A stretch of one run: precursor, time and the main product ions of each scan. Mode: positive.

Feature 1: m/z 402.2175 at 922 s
70.0661 100
402.2143 83
112.0875 50
193.1450 14
221.1404 14
291.1335 4
343.1678 3
128.0821 3
86.0972 3
195.1619 3
204.1133 3
178.1346 2
385.1858 2
135.0685 2

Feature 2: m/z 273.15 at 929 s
211.1443 100
70.0661 70
142.0866 42
155.0815 26
96.0814 15
98.0608 13
137.0713 13
165.1394 13
132.1024 11
109.0766 4
229.1549 3
182.1182 3
114.0796 3
167.1544 3

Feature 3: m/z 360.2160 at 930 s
86.0973 100
201.1245 23
247.1298 15
229.1192 15
183.1134 10
84.0818 9
132.1027 9
70.0662 5
72.0817 3
258.3186 3
116.0707 3
69.0712 2
84.0458 2

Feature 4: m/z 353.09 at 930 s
190.0534 100
162.0220 42
192.0691 29
70.0662 19
77.0065 14
146.0642 6
112.0874 5
172.0427 5
86.0975 5
174.0590 4
257.2032 4
130.0502 4
167.1807 3
143.1642 3

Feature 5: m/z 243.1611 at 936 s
109.1018 100
207.1382 27
225.1486 15
243.1585 11
157.0865 10
67.0553 9
69.0709 9
127.0393 8
107.0863 7
83.0499 7
81.0706 6
141.0550 5
169.0866 5
133.1015 4

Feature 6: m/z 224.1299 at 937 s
206.1179 100
224.1284 45
176.0378 26
188.1072 18
150.0916 18
162.0916 9
77.0065 6
148.0757 4
152.0705 4
106.9990 3
158.0271 2
164.1074 2

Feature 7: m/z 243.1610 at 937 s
109.1018 100
207.1384 23
225.1490 18
243.1589 11
67.0553 11
127.0393 11
157.0860 9
69.0710 9
107.0862 7
81.0707 6
83.0499 6
133.1016 5
169.0865 5
127.1122 4

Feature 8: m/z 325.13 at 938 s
191.0817 100
307.1293 34
170.0638 22
81.0344 16
168.0479 13
69.0345 11
156.0657 10
99.0448 8
175.0875 6
188.0387 4
71.0504 4
152.0538 4
289.1201 3
117.0558 3

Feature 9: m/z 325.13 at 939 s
191.0817 100
307.1292 38
170.0634 22
81.0345 13
69.0344 13
168.0480 12
156.0655 11
99.0448 8
175.0874 6
188.0381 5
71.0501 3
152.0533 3
236.0738 2
289.1168 2

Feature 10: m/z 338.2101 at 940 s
167.1546 100
195.1493 68
320.1971 64
223.1444 53
98.0972 29
84.0817 26
161.1078 16
338.2083 14
128.0712 14
70.0661 11
179.1183 5
86.0975 4
129.1024 3
116.0706 3

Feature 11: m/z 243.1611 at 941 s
109.1017 100
207.1382 29
225.1485 12
69.0708 11
67.0553 10
127.0392 10
157.0860 9
197.0123 9
243.1583 9
107.0863 7
215.0239 6
83.0501 6
83.0864 4
133.1017 4

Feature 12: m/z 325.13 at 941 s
191.0817 100
307.1293 37
170.0637 24
81.0344 12
69.0345 12
168.0484 12
99.0446 10
156.0658 9
188.0379 6
175.0874 5
71.0501 5
152.0529 3
236.0762 2
289.1209 2

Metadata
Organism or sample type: Streptomyces coelicolor
MS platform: Diones UltiMate 3000
Study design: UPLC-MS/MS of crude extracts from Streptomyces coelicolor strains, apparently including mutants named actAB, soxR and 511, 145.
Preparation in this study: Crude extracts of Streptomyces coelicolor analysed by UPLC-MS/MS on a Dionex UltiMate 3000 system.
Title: Streptomyces data August 2019
Accession: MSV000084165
